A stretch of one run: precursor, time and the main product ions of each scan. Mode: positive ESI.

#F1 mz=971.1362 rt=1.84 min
masses: [106.064,116.069,138.054,160.041,174.055,186.076,191.079,192.048,204.087,274.091,312.100,350.115,351.116,366.135,415.222,471.139,622.028,623.028]
heights: [23,10,9,19,17,10,9,25,24,21,13,27,13,12,7,10,100,13]

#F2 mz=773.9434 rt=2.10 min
masses: [126.022,159.116,161.132,199.148,208.064,319.242,337.252,338.255,355.263,356.265,450.268,462.267,463.269,464.265,480.277,481.280,482.278,498.286]
heights: [51,5,5,4,5,7,26,7,18,4,4,58,17,5,100,31,9,11]

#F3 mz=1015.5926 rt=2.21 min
masses: [319.241,337.251,338.251,462.266,463.269,464.268,465.262,478.254,480.276,481.281,482.279,498.288,499.291,516.296]
heights: [6,20,5,100,35,9,3,5,45,16,7,22,6,8]

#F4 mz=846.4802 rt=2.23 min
masses: [126.022,208.062,209.131,213.163,227.141,267.174,285.185,319.242,331.188,337.252,338.254,462.267,463.268,464.266,480.277,481.281,498.287,516.298]
heights: [5,4,3,4,5,15,4,8,9,27,8,100,29,9,32,6,9,3]

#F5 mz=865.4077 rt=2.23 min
masses: [106.063,126.022,160.042,208.065,227.145,319.240,324.137,333.091,337.251,350.117,462.266,463.269,464.266,480.278,481.281,498.288,540.190,699.217]
heights: [9,11,14,8,7,14,7,31,33,13,100,28,12,20,8,8,17,12]

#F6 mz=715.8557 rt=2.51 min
masses: [86.097,104.052,120.080,132.102,143.118,161.072,173.129,189.123,201.124,205.098,235.104,247.073,263.101,314.207,336.189,353.219,371.228,502.272]
heights: [34,15,83,31,56,13,100,53,62,17,13,21,14,14,25,14,18,16]

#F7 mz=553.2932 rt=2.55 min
masses: [106.062,110.074,123.119,133.066,143.083,144.101,159.117,161.096,165.094,184.076,201.162,274.110,331.190,453.296,454.304,471.309,472.309,553.287]
heights: [13,24,17,15,17,16,17,14,14,14,24,15,21,100,34,50,23,74]

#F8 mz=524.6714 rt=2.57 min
masses: [106.065,114.037,160.043,161.045,163.086,165.090,173.070,191.082,201.065,208.107,213.066,217.064,218.028,241.061,259.071,287.084,333.089,334.091]
heights: [38,32,100,9,9,6,17,12,26,11,12,9,7,7,24,9,39,8]

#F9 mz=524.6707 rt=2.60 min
masses: [106.065,114.037,146.061,160.042,161.045,163.086,173.071,185.073,191.080,201.065,208.110,213.065,217.065,218.028,251.117,259.071,333.089,334.091]
heights: [39,37,9,100,7,10,11,6,10,29,8,14,9,5,6,27,42,8]

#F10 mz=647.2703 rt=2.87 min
masses: [148.073,190.086,205.097,255.112,271.144,299.138,300.142,301.117,326.125,327.134,329.148,331.126,411.149,441.163,442.168,443.180,444.184,647.270]
heights: [5,11,9,12,7,100,25,14,5,14,7,5,6,18,5,14,6,37]

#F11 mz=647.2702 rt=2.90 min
masses: [174.090,205.093,229.103,243.111,255.111,271.145,283.108,299.138,300.141,301.115,301.145,313.162,327.134,329.146,441.164,443.177,515.216,647.272]
heights: [10,14,9,12,25,9,14,100,23,13,13,11,21,13,16,22,11,48]

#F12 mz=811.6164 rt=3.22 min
masses: [104.107,184.073,185.076,476.313,494.324,495.326,496.327]
heights: [19,69,4,9,100,28,4]

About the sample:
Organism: Mus musculus
Acquired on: impact
Run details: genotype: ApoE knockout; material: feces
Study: ApoE-Knockout Mice Hypoxia Antibiotics
Tags: Fecal, Mouse, Hypoxia
